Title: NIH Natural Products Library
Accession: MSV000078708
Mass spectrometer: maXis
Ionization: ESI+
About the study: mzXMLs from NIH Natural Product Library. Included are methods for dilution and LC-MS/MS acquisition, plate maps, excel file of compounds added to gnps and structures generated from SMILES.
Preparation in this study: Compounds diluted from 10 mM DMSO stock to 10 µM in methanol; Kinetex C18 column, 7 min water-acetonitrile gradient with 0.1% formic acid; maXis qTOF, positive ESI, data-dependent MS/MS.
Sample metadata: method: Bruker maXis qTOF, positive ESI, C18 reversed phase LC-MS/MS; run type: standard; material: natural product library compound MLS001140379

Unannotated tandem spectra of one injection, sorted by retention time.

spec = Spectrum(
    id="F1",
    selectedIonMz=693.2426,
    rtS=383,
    mass=[133.0598, 133.1631, 230.9236, 233.1216, 236.8927, 251.8942, 255.9250, 307.1359, 341.2100, 347.9598, 371.1554, 372.1645, 386.2091, 390.8894, 391.8737, 411.1830, 413.2519, 413.9765, 418.9112, 419.1842, 456.1374, 456.6944, 479.7330, 506.8140, 567.1052, 587.5144, 609.3451, 614.2039, 618.2552, 620.9701, 634.3280, 655.0057, 669.5312, 676.0410, 678.2576, 682.8890],
    y=[351, 216, 495, 270, 252, 189, 225, 261, 270, 324, 999, 801, 234, 522, 351, 387, 297, 261, 387, 252, 441, 432, 225, 333, 171, 252, 306, 225, 369, 279, 279, 342, 216, 333, 207, 189]
)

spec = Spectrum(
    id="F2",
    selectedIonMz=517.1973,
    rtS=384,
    mass=[107.9678, 111.0921, 143.0199, 252.2137, 268.1382, 276.1294, 317.6571, 340.9936, 347.3035, 349.1840, 349.2089, 351.1493, 355.2338, 362.7645, 371.1659, 372.1558, 373.7063, 374.1989, 385.1856, 396.8464, 397.9574, 415.1685, 453.3835, 468.7897, 469.0009, 499.3553, 501.4300, 513.1979, 513.3685, 515.3591],
    y=[716, 867, 659, 885, 565, 415, 659, 754, 546, 754, 584, 565, 452, 528, 754, 622, 792, 772, 754, 659, 829, 792, 999, 980, 509, 565, 659, 697, 716, 622]
)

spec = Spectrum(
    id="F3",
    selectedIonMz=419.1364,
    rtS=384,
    mass=[146.9790, 155.9902, 157.0684, 168.8269, 184.9730, 208.9931, 213.9684, 291.9638, 293.1375, 336.8276, 377.2003, 414.9536],
    y=[250, 692, 807, 749, 846, 557, 807, 961, 999, 941, 730, 596]
)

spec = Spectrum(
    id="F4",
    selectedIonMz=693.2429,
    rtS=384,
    mass=[112.8972, 153.8671, 158.9698, 159.9550, 163.0483, 166.9958, 184.8864, 220.9446, 224.9236, 233.7849, 267.1744, 269.9958, 281.9241, 295.1522, 311.2836, 326.3863, 332.9196, 353.1325, 370.3856, 371.1619, 372.1497, 404.8317, 405.1722, 406.2787, 437.1729, 463.2430, 481.1734, 501.4344, 533.9354, 556.2526, 643.3384, 644.8740, 662.7618, 688.8739, 691.4464, 691.4830],
    y=[698, 809, 856, 491, 587, 809, 571, 698, 523, 666, 539, 587, 476, 666, 539, 571, 380, 396, 507, 999, 714, 523, 666, 761, 428, 809, 539, 634, 507, 587, 872, 682, 507, 428, 555, 714]
)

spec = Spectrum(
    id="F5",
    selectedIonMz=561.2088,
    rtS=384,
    mass=[119.0871, 177.1189, 196.8208, 220.9357, 232.9427, 235.0678, 237.0891, 282.1848, 287.1614, 302.0027, 356.9652, 358.3805, 365.8224, 371.1137, 371.1674, 393.2081, 443.0811, 471.7981, 479.1846, 506.1697, 515.3365, 542.9734, 546.6667, 559.3456, 559.3807],
    y=[594, 189, 459, 661, 378, 540, 729, 824, 122, 527, 324, 324, 689, 446, 999, 702, 310, 310, 405, 405, 594, 500, 310, 365, 567]
)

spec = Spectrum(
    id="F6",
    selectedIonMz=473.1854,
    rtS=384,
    mass=[97.0616, 107.0865, 136.9473, 148.0329, 195.0739, 236.9911, 256.0368, 258.8598, 266.1019, 274.8675, 303.1417, 306.1535, 333.1267, 347.1404, 371.1636, 379.0037, 381.2233, 383.1726, 385.1778, 387.1490, 402.2410, 405.1567, 408.1864, 419.2867, 424.2898, 430.3047, 440.1492, 442.7167, 452.2781],
    y=[862, 548, 823, 627, 607, 411, 901, 509, 509, 921, 607, 490, 646, 470, 431, 568, 881, 881, 372, 705, 568, 764, 784, 451, 862, 999, 764, 470, 823]
)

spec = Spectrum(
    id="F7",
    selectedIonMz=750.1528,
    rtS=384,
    mass=[128.9574, 135.0001, 183.8432, 237.1044, 248.1339, 248.8901, 277.2086, 330.8819, 331.2187, 368.3583, 372.1655, 374.7458, 378.1014, 391.1891, 399.1096, 429.0958, 487.1826, 488.1752, 489.1783, 519.8555, 567.0871, 612.8589, 615.3151, 623.2496, 632.4706, 693.3448, 695.3084, 708.0726, 709.3696, 709.5562, 709.6305, 710.3806, 711.3787, 712.3829, 730.8888, 746.5598],
    y=[169, 259, 204, 169, 209, 189, 179, 159, 184, 164, 199, 154, 174, 244, 159, 229, 159, 159, 184, 179, 154, 174, 159, 154, 209, 209, 174, 169, 999, 164, 214, 412, 840, 422, 184, 184]
)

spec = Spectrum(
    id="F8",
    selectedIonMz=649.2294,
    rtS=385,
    mass=[107.9678, 114.0909, 203.0655, 220.0757, 276.0203, 291.1006, 292.1100, 309.1802, 313.2214, 319.0248, 326.9151, 335.0912, 336.1814, 346.0806, 371.1627, 373.1332, 375.2392, 384.2721, 385.1817, 388.1325, 392.8244, 413.0745, 416.9182, 449.2821, 456.1593, 459.1227, 461.2703, 468.2210, 489.1563, 522.4135, 553.2946, 556.1493, 605.2692, 615.9916, 645.5160, 647.4795],
    y=[583, 549, 849, 666, 666, 799, 566, 583, 682, 732, 466, 799, 549, 666, 999, 599, 682, 866, 583, 633, 533, 799, 782, 583, 500, 549, 716, 516, 682, 616, 516, 549, 816, 533, 549, 666]
)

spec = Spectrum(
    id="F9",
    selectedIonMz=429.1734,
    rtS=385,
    mass=[107.9678, 109.0957, 167.1142, 244.8810, 261.1302, 286.2582, 291.0565, 305.2661, 309.1978, 311.2919, 312.2946, 324.3185, 337.7012, 371.1665, 388.8151, 405.1682, 425.1101, 426.2229],
    y=[376, 475, 386, 346, 287, 237, 257, 178, 306, 999, 653, 326, 366, 633, 267, 267, 405, 267]
)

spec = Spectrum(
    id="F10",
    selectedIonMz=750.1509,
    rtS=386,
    mass=[105.0695, 128.9551, 155.9603, 182.9268, 184.8864, 216.9219, 226.0204, 226.9489, 269.1005, 309.8946, 315.0663, 316.0811, 325.2008, 327.1634, 339.1584, 363.2043, 371.1597, 407.1818, 427.1274, 465.1597, 475.1587, 560.9424, 571.2418, 600.6517, 631.4225, 653.3319, 656.3317, 674.2939, 684.5137, 693.3413, 696.3503, 709.3774, 710.3810, 711.3879, 712.3834, 714.9103],
    y=[200, 166, 121, 146, 166, 112, 233, 133, 208, 137, 158, 191, 129, 179, 142, 121, 150, 158, 166, 129, 175, 117, 142, 154, 150, 166, 137, 142, 117, 121, 229, 999, 241, 703, 171, 158]
)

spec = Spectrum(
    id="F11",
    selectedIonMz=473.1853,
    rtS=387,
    mass=[115.9586, 139.1124, 155.0420, 156.1094, 163.1092, 171.0321, 172.1167, 176.0318, 190.9979, 209.0765, 213.9217, 261.1125, 287.0129, 295.1760, 303.9669, 325.0822, 346.8398, 350.1764, 352.1456, 371.1480, 386.1821, 387.1801, 402.1968, 405.1519, 418.6836, 448.2953, 462.9343, 471.3397],
    y=[821, 624, 678, 803, 839, 749, 500, 392, 696, 999, 482, 696, 874, 749, 624, 321, 696, 464, 428, 482, 589, 446, 89, 482, 749, 446, 482, 999]
)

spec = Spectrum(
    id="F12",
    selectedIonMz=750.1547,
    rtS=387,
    mass=[129.9809, 135.0047, 147.0758, 147.1117, 209.1312, 226.9488, 239.0757, 253.0930, 281.0057, 301.1385, 333.0720, 340.9493, 345.0186, 371.1595, 419.2050, 469.3467, 474.1135, 498.0927, 519.3154, 537.3899, 549.0889, 571.2606, 632.4453, 647.5349, 650.5366, 653.3100, 693.3429, 694.3683, 695.3344, 696.2115, 697.3831, 709.3835, 710.3839, 711.3753, 712.3732, 747.5005],
    y=[296, 424, 296, 264, 328, 360, 288, 320, 280, 392, 360, 471, 264, 280, 256, 288, 288, 424, 288, 280, 264, 400, 272, 344, 280, 623, 607, 296, 488, 288, 264, 631, 999, 408, 623, 272]
)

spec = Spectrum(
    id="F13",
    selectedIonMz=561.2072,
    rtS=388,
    mass=[142.9367, 173.1183, 184.1916, 201.0823, 209.0767, 213.1106, 253.1788, 289.1447, 292.0558, 293.1721, 294.1855, 337.8770, 339.1733, 340.0719, 358.8783, 362.3516, 373.1834, 411.3776, 440.0785, 450.0463, 452.8923, 464.6922, 471.9410, 473.4296, 478.9802, 479.3069, 499.1377, 500.1208, 510.5093, 532.4880, 558.3860, 558.4802],
    y=[490, 382, 294, 382, 402, 451, 294, 353, 372, 999, 470, 284, 411, 314, 323, 392, 372, 362, 460, 460, 362, 333, 314, 333, 362, 353, 274, 274, 353, 284, 264, 284]
)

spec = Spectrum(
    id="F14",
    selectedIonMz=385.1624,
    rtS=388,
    mass=[99.0403, 107.0495, 137.1361, 217.1067, 218.8757, 225.0014, 307.7333, 311.8740, 326.2247, 369.1611, 380.9515],
    y=[786, 737, 901, 540, 262, 999, 590, 524, 557, 475, 311]
)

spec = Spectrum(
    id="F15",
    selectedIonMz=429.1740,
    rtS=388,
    mass=[121.0631, 133.8925, 158.9674, 188.9216, 226.9551, 228.9022, 285.1617, 304.9743, 311.2943, 312.2921, 343.2173, 347.2221, 372.1614],
    y=[120, 67, 533, 559, 599, 533, 439, 493, 999, 426, 360, 493, 586]
)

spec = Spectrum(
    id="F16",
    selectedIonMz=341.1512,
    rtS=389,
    mass=[133.1014, 142.9367, 145.1030, 151.0730, 153.0880, 164.1379, 176.0650, 210.9139],
    y=[566, 999, 455, 377, 433, 322, 55, 400]
)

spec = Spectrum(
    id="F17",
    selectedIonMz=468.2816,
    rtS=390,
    mass=[102.0919, 123.1215, 147.0201, 153.0954, 174.1254, 214.9128, 271.8895, 273.1051, 282.8774, 309.2679, 311.2887, 311.8282, 312.2980, 328.3202, 368.3494, 369.9799, 384.1513, 394.3646, 465.2286, 466.1306],
    y=[274, 592, 486, 336, 44, 327, 327, 318, 300, 133, 310, 256, 203, 265, 999, 115, 327, 371, 318, 248]
)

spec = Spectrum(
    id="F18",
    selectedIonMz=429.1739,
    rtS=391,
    mass=[124.8545, 200.2083, 228.9955, 240.9231, 248.0933, 283.1822, 311.2871, 311.2957, 312.2994, 339.2209, 369.2376, 371.1693, 377.0806, 416.2766, 416.3050, 423.0733],
    y=[369, 252, 319, 218, 428, 344, 386, 487, 999, 453, 252, 646, 168, 109, 277, 319]
)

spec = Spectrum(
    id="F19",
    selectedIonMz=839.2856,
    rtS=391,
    mass=[194.0164, 216.9244, 226.9520, 270.9648, 325.1148, 355.0352, 367.2630, 371.1565, 384.8616, 389.2392, 395.9630, 400.3474, 405.1564, 412.1409, 427.1029, 469.1908, 472.0404, 482.3400, 499.2755, 513.0712, 537.3904, 559.1906, 563.8029, 585.9969, 594.2888, 602.1017, 609.2333, 638.9493, 681.1855, 693.0334, 705.3375, 753.4880, 773.0184, 796.5410, 801.3171],
    y=[329, 341, 318, 670, 318, 284, 352, 999, 329, 318, 307, 307, 352, 273, 386, 431, 363, 216, 352, 329, 261, 375, 522, 329, 159, 477, 397, 318, 159, 227, 216, 465, 261, 216, 159]
)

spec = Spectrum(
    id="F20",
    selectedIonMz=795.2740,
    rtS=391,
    mass=[105.0777, 150.9165, 156.9986, 207.1014, 230.0780, 265.9787, 288.9248, 350.1879, 363.2349, 369.1764, 370.3973, 371.1583, 373.1488, 385.1701, 388.1209, 404.6798, 428.8116, 430.9120, 431.9000, 439.1270, 456.9633, 478.7318, 502.8708, 505.8208, 525.1970, 534.1295, 537.3976, 539.4132, 555.8539, 590.0601, 590.2202, 714.3201, 768.1400, 780.3679, 793.2752, 793.5524],
    y=[999, 708, 635, 835, 781, 508, 908, 563, 545, 817, 526, 799, 563, 581, 490, 654, 672, 763, 763, 563, 744, 545, 799, 472, 581, 599, 581, 853, 599, 654, 581, 690, 526, 690, 599, 526]
)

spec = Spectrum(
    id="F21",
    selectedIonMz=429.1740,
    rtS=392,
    mass=[122.0771, 140.0628, 146.8322, 148.9354, 152.9873, 154.1663, 183.0995, 237.1539, 244.1874, 262.2400, 269.1891, 290.1952, 293.3501, 297.1118, 308.8415, 309.2788, 311.2957, 312.2897, 313.7506, 324.3298, 325.2804, 331.6650, 335.3469, 338.1262, 341.9100, 350.1623, 354.0201, 354.0876, 359.9352, 371.1528, 386.1752, 393.4171, 410.8011, 423.9381],
    y=[412, 397, 190, 214, 405, 270, 341, 222, 278, 246, 317, 278, 262, 230, 182, 278, 999, 365, 333, 238, 500, 278, 301, 198, 301, 484, 365, 285, 341, 246, 238, 444, 285, 270]
)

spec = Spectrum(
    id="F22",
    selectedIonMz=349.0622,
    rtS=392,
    mass=[98.9830, 99.9716, 103.0576, 135.1206, 155.0076, 170.2110, 174.9697, 183.1345, 196.0791, 198.0901, 199.0612, 205.0076, 211.1513, 213.0789, 220.0849, 222.0918, 224.1099, 226.0876, 227.0843, 234.0958, 236.1082, 237.0742, 247.1071, 249.0758, 250.0903, 261.9854, 262.1368, 264.1006, 264.1450, 265.1047, 267.1242, 277.1263, 277.1595, 278.1079, 292.1335, 301.0045],
    y=[221, 203, 331, 203, 215, 325, 325, 221, 296, 412, 261, 238, 232, 354, 349, 215, 378, 320, 215, 221, 209, 325, 244, 500, 256, 209, 238, 999, 209, 395, 267, 261, 273, 238, 226, 256]
)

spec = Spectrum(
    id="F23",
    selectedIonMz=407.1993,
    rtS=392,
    mass=[109.1021, 160.0359, 172.0283, 193.0475, 196.1070, 213.9601, 249.9089, 253.0335, 260.0144, 319.0503, 341.2368, 349.1761, 391.2095],
    y=[682, 566, 649, 450, 466, 450, 549, 999, 549, 633, 733, 466, 533]
)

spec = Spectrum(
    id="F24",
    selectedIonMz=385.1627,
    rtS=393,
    mass=[128.9508, 133.1062, 143.0773, 159.8672, 198.0460, 218.9261, 227.1053, 312.1486, 324.3298, 344.1180, 346.0331, 356.3081, 359.2408, 365.1116, 368.3437, 374.2805],
    y=[999, 882, 979, 901, 411, 431, 529, 313, 803, 745, 803, 411, 685, 784, 627, 509]
)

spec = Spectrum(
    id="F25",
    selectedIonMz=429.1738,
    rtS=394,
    mass=[158.9601, 162.9394, 202.1083, 251.8666, 271.2077, 272.1065, 310.1545, 311.2921, 312.3033, 313.2995, 320.8873, 344.1327, 371.1778, 373.1724, 427.2393],
    y=[230, 331, 323, 331, 223, 295, 352, 999, 259, 216, 93, 266, 194, 180, 165]
)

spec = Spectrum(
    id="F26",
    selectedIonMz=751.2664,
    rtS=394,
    mass=[111.0441, 173.1343, 226.9434, 343.2066, 363.1557, 387.1946, 395.1876, 402.8806, 439.2653, 488.1673, 489.0604, 489.2057, 505.2084, 506.1572, 519.2118, 521.2278, 539.7884, 584.0385, 639.2571, 653.3229, 655.2983, 693.3398, 694.3555, 695.3618, 702.1389, 709.3812, 710.3814, 711.3802, 712.3948, 713.3642, 713.4224, 731.6221, 735.3522, 747.2357, 747.6655, 749.0920],
    y=[191, 149, 168, 195, 161, 180, 191, 168, 210, 145, 172, 161, 226, 168, 153, 161, 161, 145, 142, 176, 157, 287, 402, 168, 168, 999, 585, 585, 371, 310, 153, 180, 145, 157, 142, 203]
)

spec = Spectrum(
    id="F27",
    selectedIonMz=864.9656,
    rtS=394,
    mass=[133.0052, 158.9626, 190.1218, 193.2190, 195.9453, 213.9135, 228.0300, 229.0343, 231.0393, 243.0484, 244.0661, 254.0349, 271.0897, 277.0667, 280.1696, 281.1498, 284.0898, 313.0811, 340.4211, 353.1257, 354.1136, 371.1670, 377.9280, 386.1081, 387.1301, 395.1574, 396.1628, 397.1659, 428.1448, 429.1587, 432.1488, 471.3624, 493.0868, 493.1358, 572.8090, 618.7869],
    y=[98, 103, 95, 120, 139, 132, 115, 107, 107, 210, 110, 107, 110, 112, 105, 103, 528, 115, 95, 120, 112, 183, 98, 142, 107, 999, 410, 110, 103, 98, 103, 103, 279, 103, 98, 122]
)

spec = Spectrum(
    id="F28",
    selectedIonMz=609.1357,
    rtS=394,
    mass=[135.1114, 140.9616, 144.0789, 147.9969, 158.9274, 192.8430, 246.8882, 255.2290, 294.2132, 341.2593, 349.1685, 350.2443, 371.1638, 371.2678, 374.2227, 376.8106, 386.8365, 396.1457, 439.6741, 466.1828, 476.7097, 505.6021, 509.2785, 511.1982, 554.4103, 564.3520, 565.1135, 567.9748, 586.4362, 593.3875, 604.9384, 605.3986, 606.4017, 606.4155, 606.4326, 607.4277],
    y=[999, 810, 586, 551, 620, 551, 689, 827, 603, 844, 672, 465, 965, 706, 534, 758, 534, 775, 551, 603, 517, 448, 448, 706, 655, 672, 810, 603, 620, 448, 551, 655, 586, 448, 500, 861]
)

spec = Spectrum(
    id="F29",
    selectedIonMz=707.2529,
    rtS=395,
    mass=[139.0729, 200.9500, 221.1315, 226.9494, 273.8099, 301.1415, 309.1914, 315.0670, 326.0347, 336.0435, 343.1330, 344.8717, 359.1051, 371.1528, 385.1735, 388.8395, 420.8745, 425.9075, 485.2783, 486.1204, 492.7736, 496.8733, 524.0035, 525.2785, 537.0177, 565.1231, 565.7573, 595.3917, 652.9061, 655.1456, 675.5674, 675.7382, 681.7738, 704.2027, 705.4497, 705.5079],
    y=[903, 661, 532, 532, 628, 903, 580, 789, 644, 644, 564, 532, 725, 822, 709, 612, 677, 806, 596, 822, 580, 628, 564, 999, 773, 677, 548, 612, 612, 871, 596, 548, 693, 564, 548, 596]
)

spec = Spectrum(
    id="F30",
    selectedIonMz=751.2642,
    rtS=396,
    mass=[132.0818, 142.8941, 156.9465, 184.8868, 189.1682, 193.9779, 207.1104, 207.8098, 231.1302, 233.1133, 243.0815, 251.0997, 332.1509, 337.8629, 365.1118, 387.2007, 406.7290, 436.5291, 521.2189, 537.3775, 552.5423, 570.7770, 620.4022, 646.4026, 655.3315, 690.7827, 693.3521, 694.3431, 706.9254, 709.3747, 710.0138, 710.3760, 710.5867, 711.3883, 712.3781, 716.8182],
    y=[274, 252, 214, 230, 241, 181, 181, 269, 209, 252, 225, 192, 203, 230, 274, 225, 198, 258, 198, 198, 252, 192, 187, 225, 220, 214, 335, 285, 230, 560, 181, 423, 203, 999, 478, 209]
)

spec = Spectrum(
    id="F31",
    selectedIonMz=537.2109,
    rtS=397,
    mass=[183.1183, 196.1125, 199.9946, 208.1387, 229.1524, 249.1606, 250.1780, 282.8878, 292.8492, 297.2524, 301.1461, 310.2316, 336.9451, 344.8863, 363.1291, 371.1719, 374.6810, 419.1285, 478.2710, 535.1558],
    y=[999, 231, 730, 250, 288, 634, 884, 557, 250, 288, 538, 653, 576, 807, 692, 557, 576, 596, 500, 307]
)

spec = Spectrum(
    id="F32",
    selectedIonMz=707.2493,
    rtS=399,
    mass=[128.9545, 140.9545, 157.9854, 158.9663, 185.0923, 187.0280, 226.9527, 281.8343, 282.8911, 287.1449, 300.8870, 311.2524, 316.2125, 321.1368, 327.0595, 345.2559, 362.8711, 369.1461, 371.1488, 372.1707, 373.2184, 377.1158, 386.2571, 410.0912, 429.2325, 439.1441, 457.1765, 465.9033, 507.2860, 526.3018, 567.1353, 619.4153, 637.3008, 640.3845, 658.3483, 704.3976],
    y=[643, 660, 813, 745, 694, 677, 643, 728, 762, 305, 999, 457, 271, 711, 864, 508, 525, 576, 745, 778, 355, 559, 322, 339, 542, 491, 355, 711, 728, 542, 508, 406, 355, 440, 288, 660]
)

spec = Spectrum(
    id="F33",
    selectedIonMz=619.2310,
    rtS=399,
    mass=[105.0697, 142.8156, 155.0597, 170.9311, 173.0741, 175.0382, 184.8922, 214.1261, 230.9184, 233.0009, 278.8686, 315.1871, 324.9288, 333.0329, 343.2067, 353.0921, 372.9418, 379.1866, 383.3254, 391.7491, 392.8331, 399.3530, 418.4648, 437.2372, 466.0368, 471.0903, 478.8633, 505.7499, 509.6919, 521.3506, 543.4292, 560.1519, 575.6182, 597.8613, 617.1741, 619.2266],
    y=[700, 581, 731, 507, 700, 552, 566, 895, 507, 581, 537, 507, 671, 522, 507, 641, 552, 537, 507, 581, 611, 731, 596, 999, 537, 581, 626, 790, 537, 850, 641, 522, 522, 537, 507, 522]
)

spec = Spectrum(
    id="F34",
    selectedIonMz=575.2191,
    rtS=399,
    mass=[156.9789, 164.9194, 165.0907, 173.0741, 186.0984, 259.2063, 275.9117, 310.3158, 312.7643, 337.1498, 343.2325, 382.1534, 386.9070, 393.2039, 393.2532, 395.2154, 397.9344, 401.2285, 425.2136, 435.8515, 441.3068, 460.1819, 465.7404, 466.8965, 474.0454, 477.1879, 502.4209, 519.2895, 529.3566, 531.3917, 543.1230, 550.1962, 552.3042, 569.7313, 573.0044, 573.3856],
    y=[514, 560, 726, 696, 999, 560, 711, 817, 878, 514, 605, 514, 711, 666, 741, 741, 635, 696, 772, 484, 666, 575, 500, 757, 605, 635, 530, 545, 484, 787, 484, 530, 514, 666, 514, 500]
)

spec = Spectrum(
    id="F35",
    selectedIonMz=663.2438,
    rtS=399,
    mass=[158.9601, 213.1196, 219.9551, 222.1062, 262.1240, 274.9044, 277.1827, 294.8349, 300.9390, 301.1220, 322.2686, 324.9611, 327.8088, 350.1773, 351.9038, 357.3459, 371.1528, 372.1696, 375.7066, 381.1230, 383.1384, 405.1690, 409.2536, 412.8125, 418.0455, 425.2013, 465.8349, 481.2486, 511.1668, 513.0134, 535.7823, 537.3774, 586.2339, 602.3761, 628.0399, 661.5187],
    y=[517, 535, 660, 392, 731, 660, 731, 714, 999, 821, 357, 696, 678, 535, 482, 607, 535, 392, 553, 803, 678, 482, 375, 464, 517, 660, 624, 642, 375, 464, 446, 535, 410, 464, 446, 482]
)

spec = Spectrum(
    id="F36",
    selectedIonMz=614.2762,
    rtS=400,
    mass=[177.9918, 190.9462, 220.9362, 243.9449, 249.7815, 253.1380, 259.1615, 261.1325, 289.8665, 295.0058, 331.8100, 338.1117, 347.8942, 371.1682, 385.7960, 391.0679, 398.9633, 434.8963, 437.1905, 451.1665, 454.8265, 475.0643, 481.7552, 533.2791, 555.7281, 573.3999, 577.3528, 581.8137, 611.2894, 611.3534],
    y=[300, 766, 599, 833, 83, 516, 283, 516, 266, 999, 616, 483, 400, 400, 799, 666, 83, 450, 516, 583, 416, 500, 383, 383, 383, 483, 433, 500, 500, 533]
)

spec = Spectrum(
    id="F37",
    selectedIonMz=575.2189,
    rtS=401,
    mass=[99.9877, 125.9157, 128.9465, 134.9590, 146.9265, 158.9678, 161.0954, 184.8810, 193.0230, 213.2736, 216.9227, 291.2137, 311.3682, 314.1567, 315.2335, 353.3096, 361.8338, 361.8982, 363.8735, 368.2259, 389.2679, 393.2130, 405.0134, 414.9672, 482.8967, 492.4960, 497.6773, 509.4186, 509.5219, 513.5778, 516.2108, 550.8654, 551.9350, 563.1290, 565.2422, 569.4282],
    y=[924, 562, 437, 550, 462, 537, 574, 649, 649, 475, 500, 462, 537, 487, 524, 625, 462, 462, 450, 462, 475, 999, 450, 662, 425, 687, 462, 625, 450, 450, 674, 437, 562, 450, 524, 425]
)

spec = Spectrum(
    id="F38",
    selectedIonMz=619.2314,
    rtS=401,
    mass=[107.9702, 160.9640, 196.9415, 212.9340, 232.0573, 243.0601, 268.1978, 271.0443, 275.1094, 286.9500, 287.1219, 317.7829, 319.2321, 329.1181, 349.8390, 361.1678, 385.8669, 405.2097, 429.1839, 435.1502, 435.2083, 446.7687, 447.8547, 450.0138, 505.3166, 512.0950, 517.3328, 553.3808, 571.9576, 608.8815, 617.0217, 617.4272, 617.5112],
    y=[811, 924, 886, 434, 622, 735, 603, 716, 622, 867, 584, 905, 679, 566, 321, 528, 622, 999, 528, 434, 942, 396, 396, 547, 396, 415, 528, 829, 453, 377, 283, 849, 849]
)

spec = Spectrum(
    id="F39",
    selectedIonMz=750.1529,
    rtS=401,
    mass=[134.9960, 144.8591, 184.8897, 189.1630, 242.9174, 294.1795, 317.2049, 334.0767, 338.0353, 352.9879, 379.8347, 386.1758, 387.2130, 396.1860, 414.8821, 415.8475, 427.3058, 463.7202, 492.1736, 505.2111, 513.7131, 622.7401, 639.3135, 653.2945, 653.4869, 654.3368, 677.1678, 693.3461, 694.3455, 694.4247, 695.3525, 696.3380, 709.3865, 710.3873, 711.3790, 712.3726],
    y=[138, 132, 111, 114, 114, 123, 132, 114, 123, 117, 114, 156, 111, 117, 129, 123, 147, 135, 141, 132, 114, 120, 114, 147, 126, 132, 159, 291, 165, 123, 282, 165, 999, 831, 597, 144]
)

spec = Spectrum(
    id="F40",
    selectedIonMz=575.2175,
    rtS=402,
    mass=[149.0231, 158.9579, 188.8730, 191.0648, 221.0578, 226.9468, 227.9554, 277.9193, 278.1450, 297.2427, 309.1989, 339.1597, 357.2411, 371.1612, 372.1664, 393.2086, 417.6760, 446.7604, 459.2566, 489.3519, 504.8784, 507.2200, 515.7588, 519.3539, 532.2831, 536.8940, 556.9073, 567.2362, 572.3101, 573.3437],
    y=[596, 354, 564, 548, 387, 645, 935, 484, 693, 629, 725, 242, 419, 661, 677, 354, 580, 725, 419, 306, 484, 419, 242, 629, 629, 757, 226, 467, 999, 290]
)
